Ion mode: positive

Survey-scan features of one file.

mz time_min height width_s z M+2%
357.115 4.03 8.6e1 4 - -
388.046 4.03 2.9e1 2 - -
111.020 4.03 2.3e1 5 - -
272.113 4.04 7.4e1 3 - -
127.075 4.04 4.0e1 2 - -
141.957 4.04 3.3e1 9 - -
652.801 4.05 9.5e1 3 2 -
1151.293 4.06 5.2e1 2 - -
619.069 4.06 2.9e1 2 - -
433.112 4.07 6.4e1 3 - -
956.119 4.07 5.9e1 3 - -
581.139 4.08 3.1e1 4 - -
339.606 4.08 9.3e1 2 - -
434.016 4.08 9.2e1 4 - -
361.052 4.08 6.8e1 3 - -
700.129 4.08 4.6e1 2 - -
788.242 4.09 7.6e1 5 - -
304.168 4.09 4.7e1 3 - -
613.166 4.10 3.3e1 3 - -
471.087 4.11 8.1e1 4 - -
840.083 4.11 6.2e1 2 - -
841.101 4.11 5.2e1 3 - -
592.250 4.11 3.9e1 7 - -
322.174 4.12 4.6e1 2 - -
169.050 4.12 2.6e1 3 - -
472.084 4.12 2.4e1 4 - -
151.038 4.13 6.6e1 3 - -
465.098 4.13 4.1e1 4 - -
757.201 4.13 2.5e1 3 - -
691.300 4.14 3.4e1 3 - -
691.645 4.14 2.9e1 3 3 -
618.062 4.15 7.4e1 3 - -
610.265 4.16 9.3e1 7 - -
1183.212 4.16 8.8e1 2 - -
1130.311 4.16 7.8e1 4 - -
619.072 4.16 5.9e1 4 - -
1747.373 4.16 5.3e1 3 - -
603.110 4.16 4.8e1 4 - -
665.086 4.16 2.4e1 6 - -
610.257 4.17 9.2e1 5 - -
1185.229 4.17 3.3e1 4 - -
664.076 4.17 3.1e1 6 - -
591.602 4.17 3.1e1 4 - -
956.117 4.17 2.4e1 4 - -
589.134 4.17 2.4e1 3 - -
330.548 4.17 2.3e1 4 - -
664.065 4.18 4.6e1 4 - -
319.123 4.18 2.8e1 3 - -
581.150 4.19 2.1e1 4 - -
159.102 4.19 4.7e1 3 - -
181.047 4.20 4.4e1 3 - -
375.123 4.20 4.2e1 2 - -
593.147 4.20 4.1e1 3 - -
634.222 4.22 7.0e1 4 - -
758.216 4.22 3.1e1 5 - -
361.143 4.24 3.6e1 3 - -
627.677 4.24 2.8e1 4 - -
481.256 4.24 2.8e1 3 - -
301.162 4.24 2.3e1 2 - -
453.152 4.25 3.4e1 3 - -
611.270 4.25 2.7e1 4 - -
237.191 4.26 9.3e1 4 - -
633.120 4.27 5.1e1 5 - -
235.548 4.27 2.2e1 2 - -
1190.321 4.29 7.3e1 3 - -
1836.406 4.29 7.3e1 4 1 -
470.247 4.29 7.1e1 3 - -
536.223 4.30 7.0e1 4 - -
651.086 4.30 4.3e1 3 1 -
618.151 4.32 7.8e1 7 - -
577.143 4.32 4.6e1 4 - -
577.152 4.33 3.4e1 5 - -
338.082 4.33 3.0e1 4 - -
339.075 4.34 4.5e1 5 - -
666.196 4.34 2.8e1 3 - -
817.215 4.35 4.4e1 3 - -
186.958 4.35 2.1e1 6 - -
579.165 4.36 2.9e1 3 - -
741.198 4.36 8.9e1 3 1 -
611.157 4.37 5.3e1 14 - -
239.127 4.37 4.8e1 2 - -
593.152 4.37 3.5e1 5 - -
141.960 4.37 2.8e1 8 - -
355.102 4.38 3.3e1 2 - -
105.032 4.39 6.7e1 3 - -
518.213 4.39 6.1e1 4 - -
755.183 4.39 4.7e1 3 - -
516.296 4.40 2.2e1 4 - -
771.200 4.41 8.2e1 3 - -
1574.422 4.42 5.5e1 3 - -
1465.286 4.42 5.1e1 3 - -
1273.321 4.42 3.6e1 4 - -
1249.344 4.43 9.2e1 4 - -
819.189 4.43 8.3e1 4 - -
1305.287 4.43 4.3e1 3 - -
1926.436 4.43 3.6e1 3 - -
840.113 4.43 3.5e1 5 - -
373.241 4.43 3.1e1 3 - -
651.618 4.43 2.4e1 4 - -
801.178 4.44 7.3e1 4 1 -
